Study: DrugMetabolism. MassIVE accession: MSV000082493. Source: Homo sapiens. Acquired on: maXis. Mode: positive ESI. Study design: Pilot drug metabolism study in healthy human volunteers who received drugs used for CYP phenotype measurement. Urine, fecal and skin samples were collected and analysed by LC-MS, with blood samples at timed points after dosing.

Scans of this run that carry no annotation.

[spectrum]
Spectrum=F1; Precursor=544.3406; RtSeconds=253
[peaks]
pk 104.1065 61
pk 105.1111 3
pk 125.0014 8
pk 146.9816 8
pk 164.9919 3
pk 181.0299 3
pk 184.0473 3
pk 184.0729 90
pk 185.0748 7
pk 287.2405 5
pk 337.2679 3
pk 338.2818 4
pk 361.2776 5
pk 385.2770 4
pk 430.3435 3
pk 483.2498 87
pk 484.2503 23
pk 485.2776 2
pk 486.8583 4
pk 503.1875 5
pk 505.2321 7
pk 517.2307 4
pk 519.1244 3
pk 520.3390 4
pk 525.3795 2
pk 526.3292 8
pk 542.3220 86
pk 544.3417 100

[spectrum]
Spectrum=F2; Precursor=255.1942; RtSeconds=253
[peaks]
pk 140.0775 8
pk 198.1096 5
pk 203.1823 7
pk 221.1952 6
pk 224.0576 4
pk 255.1933 100

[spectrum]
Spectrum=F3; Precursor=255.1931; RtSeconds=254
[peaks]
pk 95.0852 11
pk 129.0018 7
pk 179.1480 8
pk 203.0200 11
pk 212.2261 11
pk 219.1350 7
pk 219.1692 10
pk 228.8999 8
pk 255.1911 100

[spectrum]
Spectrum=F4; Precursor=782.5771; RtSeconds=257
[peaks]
pk 184.0731 100
pk 185.0767 12
pk 610.2786 3
pk 699.2974 5
pk 782.5735 45

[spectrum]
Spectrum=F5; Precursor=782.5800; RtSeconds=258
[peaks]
pk 184.0728 100
pk 185.0790 5
pk 230.1142 2
pk 756.0411 2

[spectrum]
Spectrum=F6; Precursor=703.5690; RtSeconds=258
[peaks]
pk 86.0986 3
pk 184.0730 100
pk 185.0803 3
pk 256.1363 2
pk 337.1024 2
pk 351.3734 2
pk 358.9654 2
pk 421.2039 3
pk 471.3448 2
pk 520.1957 2
pk 552.1355 2
pk 596.5596 2
pk 618.5303 3
pk 644.0262 3
pk 649.8629 2
pk 685.5798 2
pk 703.5748 18

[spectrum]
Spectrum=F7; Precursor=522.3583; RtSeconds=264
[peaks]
pk 104.1074 6
pk 184.0728 100
pk 186.0895 2
pk 289.1761 2
pk 376.7754 2
pk 439.2508 2
pk 498.7736 2
pk 502.3336 3
pk 519.3260 5
pk 520.3450 6
pk 522.3524 29

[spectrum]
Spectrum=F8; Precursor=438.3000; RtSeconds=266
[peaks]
pk 85.0634 16
pk 134.0258 10
pk 135.1197 11
pk 139.0708 11
pk 139.1130 13
pk 152.1146 17
pk 175.1009 10
pk 202.1619 10
pk 221.1505 13
pk 239.0208 11
pk 245.2285 10
pk 251.1985 13
pk 258.0241 12
pk 262.2268 10
pk 263.2391 20
pk 266.2836 52
pk 267.2857 20
pk 284.2876 11
pk 285.3003 25
pk 341.2828 10
pk 364.2443 9
pk 374.2080 11
pk 379.7225 10
pk 395.2503 11
pk 419.3102 17
pk 420.2953 15
pk 421.2831 21
pk 438.2950 100

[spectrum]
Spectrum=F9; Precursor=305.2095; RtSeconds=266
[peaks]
pk 226.8981 5
pk 243.1347 8
pk 284.9471 5
pk 303.1440 8
pk 305.2072 100

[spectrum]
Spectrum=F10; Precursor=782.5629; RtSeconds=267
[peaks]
pk 184.0729 100
pk 185.0770 8
pk 782.5737 45

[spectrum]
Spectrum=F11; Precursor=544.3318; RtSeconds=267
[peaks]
pk 104.1062 72
pk 146.9790 33
pk 151.0700 9
pk 167.9790 11
pk 179.1429 8
pk 184.0690 23
pk 198.9976 9
pk 222.1978 8
pk 247.2472 10
pk 250.1696 11
pk 282.0906 9
pk 327.9775 13
pk 337.1673 11
pk 339.2862 10
pk 340.2942 9
pk 345.1591 10
pk 387.3078 14
pk 416.7821 11
pk 428.8889 9
pk 485.2631 100
pk 486.2705 30
pk 487.2701 23
pk 487.3365 11
pk 497.0197 12
pk 508.1922 9
pk 513.2980 10
pk 523.2588 11
pk 530.1932 9

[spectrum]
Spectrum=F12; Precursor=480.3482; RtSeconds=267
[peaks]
pk 104.1058 31
pk 135.1150 5
pk 145.0509 5
pk 163.9904 5
pk 175.0912 5
pk 179.1834 6
pk 181.0251 7
pk 184.0699 5
pk 185.0759 6
pk 194.0789 6
pk 220.0017 6
pk 229.0402 5
pk 240.0999 9
pk 248.8416 5
pk 287.1372 8
pk 299.1419 5
pk 308.2959 8
pk 339.2323 5
pk 339.2910 100
pk 340.2912 14
pk 341.2994 9
pk 390.2816 7
pk 419.2532 7
pk 432.2350 5
pk 455.3831 6
pk 462.2917 5
pk 477.3320 7
pk 480.3477 71

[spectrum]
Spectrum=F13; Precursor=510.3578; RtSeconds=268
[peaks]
pk 95.0832 9
pk 104.1053 57
pk 109.1006 11
pk 139.9851 13
pk 168.9934 9
pk 175.1097 9
pk 181.1236 10
pk 184.0699 100
pk 185.0769 18
pk 192.0478 9
pk 197.1015 9
pk 210.9988 12
pk 249.0757 9
pk 291.2149 10
pk 297.0399 11
pk 308.1033 13
pk 327.2980 15
pk 364.9703 10
pk 365.2519 14
pk 368.1182 10
pk 371.1694 10
pk 389.0389 10
pk 411.2656 16
pk 426.0303 11
pk 450.3408 9
pk 480.7450 12
pk 506.8455 9
pk 507.3262 9

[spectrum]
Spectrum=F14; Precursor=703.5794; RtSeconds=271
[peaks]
pk 184.0728 100
pk 185.0741 7
pk 703.5717 18

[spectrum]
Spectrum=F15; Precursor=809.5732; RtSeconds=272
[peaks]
pk 183.1562 3
pk 184.0734 100
pk 185.0753 6
pk 226.1543 2
pk 263.0969 3
pk 264.1245 2
pk 269.1078 2
pk 420.3326 2
pk 558.8029 3
pk 563.9270 2
pk 586.3203 2
pk 608.8279 2
pk 645.0941 4
pk 706.1238 2
pk 717.0969 2
pk 731.2783 2
pk 787.9845 5
pk 788.1703 2
pk 796.2402 3
pk 805.5724 7
pk 806.5662 8
pk 807.5981 5
pk 809.5807 9

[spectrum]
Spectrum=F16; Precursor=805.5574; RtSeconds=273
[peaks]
pk 91.9072 4
pk 120.0820 6
pk 136.0746 3
pk 146.9803 4
pk 159.0876 4
pk 184.0733 100
pk 185.0797 7
pk 200.0679 4
pk 226.9539 3
pk 366.1591 4
pk 407.1684 4
pk 443.0556 3
pk 444.1307 3
pk 481.2008 4
pk 531.1944 4
pk 562.1832 3
pk 595.2317 4
pk 621.4890 6
pk 622.4957 7
pk 745.4586 4
pk 775.9791 4
pk 781.4447 7
pk 792.1729 5
pk 802.0001 8
pk 802.7072 6
pk 803.2421 7
pk 803.3438 6
pk 805.5526 17

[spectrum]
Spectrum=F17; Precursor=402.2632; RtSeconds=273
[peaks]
pk 115.9618 5
pk 140.0171 5
pk 158.0781 4
pk 159.1044 7
pk 191.9231 4
pk 195.0900 4
pk 231.1704 4
pk 271.0048 4
pk 278.1584 6
pk 287.1833 19
pk 313.1534 5
pk 335.8200 5
pk 348.0081 6
pk 353.1312 4
pk 356.2594 22
pk 357.2585 10
pk 357.9923 4
pk 361.3543 4
pk 362.2643 4
pk 367.0142 5
pk 371.2440 5
pk 377.2332 6
pk 378.0143 8
pk 389.2589 7
pk 390.2436 5
pk 400.2956 4
pk 400.3589 4
pk 402.2648 100

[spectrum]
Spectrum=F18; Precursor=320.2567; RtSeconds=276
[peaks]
pk 170.9907 5
pk 207.8792 4
pk 213.0169 4
pk 225.1604 5
pk 231.1579 6
pk 243.0665 3
pk 259.9060 6
pk 279.1044 6
pk 295.2496 3
pk 300.1413 5
pk 309.0751 4
pk 320.2528 100

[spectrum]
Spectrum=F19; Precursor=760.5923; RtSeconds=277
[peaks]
pk 131.8423 2
pk 183.8628 2
pk 184.0330 2
pk 184.0732 100
pk 185.0799 7
pk 249.0846 2
pk 422.1998 4
pk 477.0003 3
pk 478.3270 2
pk 479.0638 2
pk 496.2901 3
pk 528.7555 2
pk 541.4446 2
pk 591.8057 2
pk 670.1125 2
pk 676.2855 7
pk 677.4666 2
pk 724.6826 2
pk 735.8085 2
pk 752.1979 2
pk 757.5286 5
pk 757.6210 2
pk 758.4878 3
pk 758.5621 11
pk 758.6075 11
pk 760.5847 31

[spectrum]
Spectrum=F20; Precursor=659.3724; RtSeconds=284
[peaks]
pk 104.1054 14
pk 199.0053 11
pk 209.1198 10
pk 241.1901 12
pk 265.2501 11
pk 288.8275 10
pk 335.9979 10
pk 374.0366 10
pk 396.2214 19
pk 462.9603 9
pk 473.7370 12
pk 480.8109 20
pk 483.3435 100
pk 484.3508 35
pk 539.4438 14
pk 551.1586 12
pk 571.6956 11
pk 585.5101 12
pk 593.1857 11
pk 598.1472 14
pk 605.6058 9
pk 613.2507 10
pk 613.9127 13
pk 617.8911 24
pk 640.4891 12
pk 656.4265 11
pk 657.3326 10
pk 659.3734 61

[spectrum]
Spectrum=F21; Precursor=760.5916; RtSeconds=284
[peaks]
pk 104.1039 2
pk 184.0721 100
pk 185.0759 12
pk 496.3456 3
pk 756.5565 3
pk 757.6268 3
pk 758.5704 11
pk 760.5870 36

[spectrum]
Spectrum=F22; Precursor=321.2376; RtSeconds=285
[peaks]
pk 135.1105 5
pk 185.0120 10
pk 189.0045 8
pk 189.1677 7
pk 199.1698 8
pk 219.1769 6
pk 227.2021 16
pk 237.1070 7
pk 275.0483 7
pk 283.2677 7
pk 319.2214 17
pk 321.2400 100

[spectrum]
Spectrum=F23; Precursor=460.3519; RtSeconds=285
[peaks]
pk 81.0705 11
pk 85.0536 14
pk 119.0885 9
pk 158.9663 10
pk 161.1362 10
pk 165.0902 45
pk 215.0436 10
pk 215.1816 10
pk 238.2284 9
pk 244.2207 12
pk 277.2021 11
pk 278.2585 9
pk 284.9133 9
pk 299.2186 11
pk 303.1077 10
pk 325.2204 9
pk 328.2325 9
pk 362.2698 12
pk 363.2505 12
pk 385.3086 12
pk 416.3039 10
pk 423.2927 10
pk 441.2660 11
pk 443.3208 12
pk 445.3303 18
pk 457.4419 11
pk 458.3353 18
pk 460.3568 100

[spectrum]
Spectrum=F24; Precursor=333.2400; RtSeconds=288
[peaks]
pk 78.9990 7
pk 143.0794 4
pk 173.1299 4
pk 176.1511 3
pk 229.1193 3
pk 242.0205 2
pk 247.2093 3
pk 255.9797 4
pk 262.1473 8
pk 283.1390 6
pk 286.2213 3
pk 286.8863 3
pk 292.2017 3
pk 292.8884 2
pk 293.1732 3
pk 305.1514 2
pk 308.8882 3
pk 313.2551 4
pk 320.1074 5
pk 331.2231 3
pk 331.2674 11
pk 333.2401 100

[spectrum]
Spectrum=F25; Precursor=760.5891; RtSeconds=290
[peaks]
pk 184.0733 100
pk 185.0767 6
pk 461.3275 4
pk 463.3428 4
pk 757.5558 3
pk 757.6295 2
pk 758.5605 6
pk 760.5855 38

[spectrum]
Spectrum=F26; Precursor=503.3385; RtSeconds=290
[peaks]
pk 123.0788 5
pk 147.0785 5
pk 185.1160 5
pk 203.1377 5
pk 213.1685 5
pk 225.1084 5
pk 229.1163 6
pk 233.0824 8
pk 235.1652 5
pk 235.2104 6
pk 245.1490 9
pk 263.2337 5
pk 278.2234 5
pk 280.2386 5
pk 283.1870 15
pk 289.1809 6
pk 323.2063 10
pk 340.0946 5
pk 395.3059 6
pk 410.2730 6
pk 423.2058 8
pk 442.2103 5
pk 442.2382 5
pk 479.9829 6
pk 488.3222 8
pk 500.3297 9
pk 501.3286 10
pk 503.3332 100

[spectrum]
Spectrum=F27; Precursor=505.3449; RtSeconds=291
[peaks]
pk 175.1439 5
pk 177.1290 4
pk 191.1398 4
pk 207.0751 4
pk 207.1168 5
pk 207.1687 5
pk 213.1588 6
pk 231.0523 4
pk 245.1487 16
pk 249.1839 4
pk 283.1849 27
pk 284.1945 8
pk 297.8590 5
pk 313.2266 7
pk 315.2259 7
pk 319.2208 14
pk 320.2174 4
pk 341.2444 5
pk 350.1687 5
pk 353.0338 4
pk 423.2826 5
pk 430.3358 5
pk 431.3427 5
pk 438.1510 5
pk 472.3662 5
pk 502.3682 6
pk 503.3342 100
pk 505.3518 77

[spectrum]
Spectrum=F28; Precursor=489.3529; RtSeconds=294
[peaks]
pk 153.1320 8
pk 155.1033 6
pk 161.1312 6
pk 185.1228 7
pk 191.1089 6
pk 193.1165 6
pk 193.1819 7
pk 237.0431 9
pk 281.0847 7
pk 292.1938 6
pk 321.2420 6
pk 341.2405 6
pk 361.2491 6
pk 363.2538 12
pk 375.2600 6
pk 404.3551 6
pk 414.3336 6
pk 430.1264 6
pk 450.3626 6
pk 451.3338 7
pk 453.3401 9
pk 454.3474 8
pk 471.3550 9
pk 472.3510 9
pk 486.3262 17
pk 486.5861 6
pk 487.3406 100
pk 489.3552 80

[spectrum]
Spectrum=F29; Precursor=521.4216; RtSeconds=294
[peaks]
pk 109.0995 14
pk 137.0929 24
pk 153.0887 10
pk 184.0697 9
pk 195.0468 10
pk 207.1814 14
pk 215.1548 10
pk 261.2253 9
pk 272.1981 9
pk 279.2331 15
pk 300.0997 9
pk 309.1144 9
pk 325.1931 10
pk 345.2328 9
pk 347.2977 30
pk 348.2994 21
pk 389.1595 10
pk 405.2939 10
pk 425.1983 9
pk 475.3173 10
pk 475.3874 9
pk 476.3789 12
pk 501.3942 12
pk 502.4034 16
pk 503.3983 24
pk 511.1548 10
pk 519.3809 13
pk 521.4271 100

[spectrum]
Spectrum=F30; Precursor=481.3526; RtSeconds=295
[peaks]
pk 85.0288 13
pk 94.9338 13
pk 109.0983 12
pk 139.1097 20
pk 163.0743 13
pk 171.1326 14
pk 175.1112 14
pk 189.1233 15
pk 198.1423 18
pk 199.1527 16
pk 256.9240 12
pk 261.2144 13
pk 291.2347 22
pk 293.2477 20
pk 305.2127 17
pk 318.2210 14
pk 339.2506 25
pk 340.2519 23
pk 417.3258 14
pk 419.2541 12
pk 446.3521 14
pk 447.3532 23
pk 448.3424 14
pk 461.3272 15
pk 464.3424 13
pk 467.3670 17
pk 479.3550 32
pk 481.3536 100

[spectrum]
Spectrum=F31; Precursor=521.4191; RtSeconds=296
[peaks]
pk 123.1136 5
pk 137.1308 5
pk 189.1642 12
pk 198.9995 5
pk 207.1716 11
pk 225.1913 4
pk 227.0594 6
pk 263.2061 6
pk 279.2328 8
pk 345.2756 6
pk 347.2940 18
pk 348.2949 5
pk 361.2801 4
pk 364.2613 4
pk 374.2294 4
pk 441.3812 4
pk 450.3491 5
pk 457.3619 5
pk 467.3457 6
pk 475.3797 6
pk 482.3690 5
pk 485.4037 5
pk 486.3904 6
pk 501.3963 7
pk 519.2582 7
pk 519.3593 7
pk 519.4119 9
pk 521.4237 100

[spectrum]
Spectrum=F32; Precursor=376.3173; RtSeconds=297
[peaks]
pk 151.1418 12
pk 177.1230 9
pk 189.1631 5
pk 215.1821 17
pk 216.0745 10
pk 229.1915 5
pk 262.2555 9
pk 263.1566 11
pk 263.2346 10
pk 271.1751 16
pk 273.2545 9
pk 274.2207 12
pk 331.2506 8
pk 374.2859 8
pk 376.3167 100

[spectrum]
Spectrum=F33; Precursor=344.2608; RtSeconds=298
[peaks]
pk 121.1030 5
pk 144.0842 5
pk 171.9773 7
pk 175.1470 7
pk 184.0712 5
pk 221.1370 6
pk 240.2630 9
pk 241.2762 4
pk 247.2105 3
pk 255.2162 6
pk 259.2019 4
pk 264.2672 5
pk 285.2633 3
pk 290.2738 5
pk 298.2597 16
pk 325.3279 9
pk 327.2314 5
pk 344.2590 100

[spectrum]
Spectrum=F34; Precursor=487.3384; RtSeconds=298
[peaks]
pk 83.0849 7
pk 125.1371 4
pk 178.1641 7
pk 189.1720 6
pk 193.1559 4
pk 207.1717 9
pk 217.1585 5
pk 263.2350 9
pk 291.2666 5
pk 319.2596 8
pk 325.2397 4
pk 359.2641 6
pk 361.1016 4
pk 365.2711 4
pk 390.3392 4
pk 403.3611 4
pk 413.3420 11
pk 424.3511 4
pk 431.3530 9
pk 432.3591 7
pk 449.2222 5
pk 449.3663 6
pk 450.3641 6
pk 467.3713 5
pk 468.3400 5
pk 471.3441 12
pk 485.3281 34
pk 487.3430 100

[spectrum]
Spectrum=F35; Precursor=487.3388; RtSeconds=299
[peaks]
pk 161.1318 3
pk 187.1518 5
pk 245.2148 3
pk 263.1984 3
pk 277.2130 4
pk 291.2359 5
pk 313.2590 4
pk 319.2667 7
pk 329.2313 3
pk 331.2714 4
pk 333.2775 5
pk 339.2340 4
pk 341.2499 3
pk 347.2603 4
pk 377.2632 3
pk 395.7698 3
pk 403.3560 6
pk 413.3279 5
pk 431.3537 8
pk 432.3595 4
pk 449.3662 5
pk 455.3581 5
pk 467.3140 3
pk 467.3730 5
pk 471.3463 6
pk 473.3730 4
pk 485.3191 18
pk 487.3431 100

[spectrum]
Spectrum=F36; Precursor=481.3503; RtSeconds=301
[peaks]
pk 129.0668 3
pk 179.1460 4
pk 203.0134 3
pk 258.1176 3
pk 258.2277 3
pk 277.2178 6
pk 277.2533 3
pk 281.2470 3
pk 299.2704 3
pk 317.2797 3
pk 323.2526 3
pk 325.2479 3
pk 338.7558 3
pk 339.1080 3
pk 339.2510 27
pk 345.2855 3
pk 361.2556 3
pk 365.2903 4
pk 385.3419 3
pk 387.2961 4
pk 399.3294 5
pk 401.3468 3
pk 429.3916 3
pk 455.3062 3
pk 465.3758 3
pk 479.3372 23
pk 479.3665 23
pk 481.3488 100

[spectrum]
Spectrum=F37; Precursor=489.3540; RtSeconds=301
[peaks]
pk 125.1371 3
pk 141.1294 2
pk 151.0744 4
pk 171.1390 3
pk 185.1336 4
pk 201.1627 2
pk 205.1191 4
pk 211.0888 3
pk 221.2319 2
pk 229.0519 2
pk 273.1447 2
pk 282.2500 2
pk 302.2703 3
pk 305.1507 2
pk 343.2213 2
pk 353.2430 2
pk 378.3400 2
pk 391.7025 2
pk 428.3607 2
pk 453.3645 3
pk 456.3591 3
pk 457.3585 2
pk 469.3322 2
pk 471.3407 3
pk 486.3171 4
pk 487.2680 3
pk 487.3405 100
pk 489.3566 100

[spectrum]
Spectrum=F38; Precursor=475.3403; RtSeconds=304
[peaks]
pk 119.0845 3
pk 123.0775 3
pk 135.1214 3
pk 140.9787 2
pk 143.0828 2
pk 165.1652 2
pk 173.1287 3
pk 184.1379 2
pk 215.1496 3
pk 229.1924 3
pk 237.1185 2
pk 263.1964 2
pk 271.2319 3
pk 369.3242 3
pk 377.2670 4
pk 414.3610 2
pk 416.2473 2
pk 421.3295 2
pk 424.3042 3
pk 436.2118 2
pk 439.3659 3
pk 440.3264 3
pk 452.1102 3
pk 457.3656 4
pk 467.0659 2
pk 472.3081 2
pk 473.3230 21
pk 475.3386 100

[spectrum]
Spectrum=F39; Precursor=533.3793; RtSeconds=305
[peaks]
pk 123.1168 3
pk 124.9062 4
pk 161.1265 4
pk 219.1816 3
pk 285.2594 3
pk 287.1101 4
pk 307.1902 5
pk 335.1655 3
pk 337.2296 4
pk 339.2503 5
pk 370.6522 3
pk 390.2018 3
pk 420.2714 3
pk 423.3557 3
pk 449.2271 4
pk 451.2435 6
pk 463.3687 4
pk 464.0890 3
pk 481.3630 5
pk 499.3841 3
pk 501.4057 3
pk 513.3550 4
pk 517.3779 7
pk 518.3545 3
pk 530.3515 7
pk 531.2738 4
pk 531.3657 100
pk 533.3827 60

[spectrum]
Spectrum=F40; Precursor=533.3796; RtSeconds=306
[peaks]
pk 123.1161 5
pk 155.1407 4
pk 162.1341 4
pk 193.0114 4
pk 221.1511 5
pk 230.0434 4
pk 263.0456 5
pk 279.2310 6
pk 289.2751 4
pk 299.2642 5
pk 309.2093 4
pk 320.2354 4
pk 337.2368 6
pk 338.2414 9
pk 339.2505 12
pk 377.2785 4
pk 392.2969 4
pk 403.3484 4
pk 405.3129 4
pk 435.3541 4
pk 438.3332 4
pk 499.3831 7
pk 501.3959 6
pk 513.4091 5
pk 517.3848 6
pk 530.3702 5
pk 531.3643 100
pk 533.3779 52

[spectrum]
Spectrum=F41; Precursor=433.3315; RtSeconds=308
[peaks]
pk 85.1007 11
pk 107.0846 15
pk 111.1175 16
pk 147.1194 17
pk 181.0495 11
pk 182.9755 13
pk 184.0720 16
pk 203.1773 10
pk 219.1376 12
pk 225.1190 14
pk 229.1944 10
pk 243.1255 10
pk 249.1873 11
pk 271.2089 20
pk 273.2179 15
pk 273.2480 9
pk 288.0107 13
pk 299.2390 16
pk 301.2069 11
pk 311.2686 11
pk 327.2295 11
pk 346.1768 10
pk 365.2112 12
pk 397.3088 25
pk 415.3321 16
pk 415.3545 21
pk 431.3111 11
pk 433.3299 100

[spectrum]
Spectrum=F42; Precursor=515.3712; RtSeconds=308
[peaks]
pk 114.0621 3
pk 129.0511 3
pk 152.1191 4
pk 183.1372 3
pk 193.1507 3
pk 217.1629 4
pk 223.1613 3
pk 227.1726 4
pk 232.1722 3
pk 233.0101 3
pk 262.2347 3
pk 289.2519 3
pk 306.1973 3
pk 315.2491 3
pk 319.2642 3
pk 341.2347 3
pk 365.3057 3
pk 375.2871 3
pk 391.3549 3
pk 431.3983 3
pk 465.3653 5
pk 495.4013 5
pk 500.3440 4
pk 501.3904 3
pk 504.5089 3
pk 512.5063 4
pk 513.3540 57
pk 515.3708 100

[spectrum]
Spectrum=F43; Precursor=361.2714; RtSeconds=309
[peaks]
pk 93.0714 8
pk 127.8970 7
pk 173.1286 6
pk 181.0565 5
pk 184.8887 5
pk 204.0406 5
pk 235.0206 5
pk 279.1104 5
pk 322.3137 4
pk 341.2893 8
pk 343.1916 6
pk 359.2833 11
pk 361.2697 100

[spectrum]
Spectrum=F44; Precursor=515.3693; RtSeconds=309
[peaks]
pk 119.0869 3
pk 189.0531 3
pk 232.1735 3
pk 277.2111 3
pk 283.2672 3
pk 287.2565 3
pk 303.1587 3
pk 323.2201 4
pk 329.3029 3
pk 362.2129 3
pk 383.2981 3
pk 385.2408 3
pk 403.2896 4
pk 405.2958 4
pk 415.3526 3
pk 424.9431 3
pk 431.3902 3
pk 443.3438 3
pk 445.3495 3
pk 459.4004 4
pk 463.3450 3
pk 481.3552 5
pk 499.3792 20
pk 500.3978 7
pk 501.3867 8
pk 509.0317 3
pk 513.3507 66
pk 515.3695 100

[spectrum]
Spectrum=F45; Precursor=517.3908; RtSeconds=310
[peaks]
pk 95.0868 8
pk 123.1194 6
pk 129.0561 6
pk 147.1218 6
pk 261.2169 6
pk 265.1573 6
pk 277.2238 6
pk 295.1952 6
pk 329.2682 8
pk 337.2579 7
pk 348.3519 7
pk 371.2940 7
pk 401.2649 8
pk 403.2877 7
pk 404.3024 5
pk 417.2992 14
pk 445.3414 6
pk 453.3680 6
pk 463.3557 23
pk 465.3768 10
pk 481.3678 8
pk 483.3854 11
pk 499.3829 46
pk 500.3832 33
pk 501.3950 20
pk 514.2894 5
pk 514.3624 12
pk 515.3727 100

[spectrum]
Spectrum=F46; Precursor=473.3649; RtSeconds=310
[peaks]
pk 95.0863 10
pk 127.0770 11
pk 140.0664 14
pk 164.1500 11
pk 171.0985 16
pk 186.9948 11
pk 207.1362 10
pk 207.1706 10
pk 245.2242 11
pk 251.0597 10
pk 271.2339 10
pk 281.2484 16
pk 287.1994 10
pk 290.1799 10
pk 318.9160 10
pk 333.2192 12
pk 363.2549 14
pk 389.2781 11
pk 419.3401 10
pk 434.3625 12
pk 437.3340 24
pk 439.3562 19
pk 440.3683 22
pk 455.3615 28
pk 456.3511 12
pk 459.3886 12
pk 471.3361 11
pk 473.3593 100

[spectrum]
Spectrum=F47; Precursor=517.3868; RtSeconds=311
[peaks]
pk 81.0727 4
pk 109.0963 6
pk 177.1684 5
pk 215.1434 4
pk 223.1702 4
pk 233.1858 6
pk 262.1908 5
pk 279.2372 12
pk 307.2376 5
pk 337.2184 5
pk 359.2902 4
pk 373.2756 7
pk 401.2669 7
pk 403.2910 10
pk 404.2873 5
pk 405.2872 8
pk 417.3068 5
pk 417.3777 4
pk 433.2213 5
pk 463.3432 8
pk 481.3707 13
pk 483.3771 4
pk 499.3780 51
pk 500.3765 12
pk 501.3857 10
pk 514.3596 33
pk 515.3722 100
pk 517.3846 32

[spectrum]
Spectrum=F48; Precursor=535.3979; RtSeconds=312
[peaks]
pk 111.0834 5
pk 125.0622 5
pk 173.1327 8
pk 179.1453 5
pk 193.0878 5
pk 201.0003 5
pk 219.1336 10
pk 233.0810 6
pk 253.1472 6
pk 273.1848 6
pk 279.2317 15
pk 312.2701 5
pk 339.2516 44
pk 340.2627 16
pk 359.2976 8
pk 373.2739 6
pk 386.2909 5
pk 391.2842 17
pk 403.3653 5
pk 423.3267 6
pk 465.3790 6
pk 501.3900 18
pk 517.3849 5
pk 519.4009 9
pk 532.3715 10
pk 533.2700 7
pk 533.3797 52
pk 535.3972 100

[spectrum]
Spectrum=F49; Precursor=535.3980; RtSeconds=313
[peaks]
pk 113.0582 5
pk 113.0967 4
pk 157.1227 8
pk 201.1664 4
pk 219.1324 6
pk 223.1714 4
pk 253.1400 8
pk 255.1525 5
pk 281.1694 5
pk 303.2332 4
pk 312.2565 4
pk 319.2641 5
pk 337.2346 6
pk 339.2496 59
pk 340.2548 11
pk 341.2434 4
pk 391.2821 7
pk 405.2927 5
pk 483.3849 5
pk 499.3790 5
pk 501.4011 10
pk 515.3691 4
pk 519.4047 9
pk 520.4052 5
pk 521.4210 7
pk 532.3784 5
pk 533.3808 47
pk 535.3975 100

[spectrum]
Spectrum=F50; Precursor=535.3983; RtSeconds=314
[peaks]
pk 115.0389 2
pk 131.0858 3
pk 139.1088 2
pk 147.1161 2
pk 165.1685 2
pk 177.1313 2
pk 219.1368 7
pk 279.2276 3
pk 281.1721 2
pk 293.2554 2
pk 294.2417 6
pk 309.1948 2
pk 319.2199 2
pk 339.2059 2
pk 339.2509 79
pk 340.2558 17
pk 387.3315 2
pk 390.2759 2
pk 391.2810 4
pk 393.2329 2
pk 407.2757 4
pk 456.3999 2
pk 501.3953 3
pk 517.3928 4
pk 519.4034 3
pk 532.3751 4
pk 533.3859 44
pk 535.3965 100

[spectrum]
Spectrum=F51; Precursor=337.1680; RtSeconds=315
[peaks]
pk 143.0000 10
pk 153.0231 18
pk 165.0196 9
pk 167.0380 10
pk 170.9934 19
pk 174.9879 11
pk 185.0190 12
pk 187.0055 11
pk 189.0062 13
pk 195.0199 8
pk 195.0529 7
pk 201.0045 12
pk 203.0233 9
pk 207.0701 11
pk 211.0192 16
pk 213.0147 6
pk 223.1019 8
pk 225.0424 14
pk 226.0434 11
pk 237.0392 7
pk 239.0520 25
pk 241.0594 7
pk 249.0932 8
pk 253.0688 7
pk 281.1137 7
pk 333.1340 8
pk 335.1473 21
pk 337.1665 100
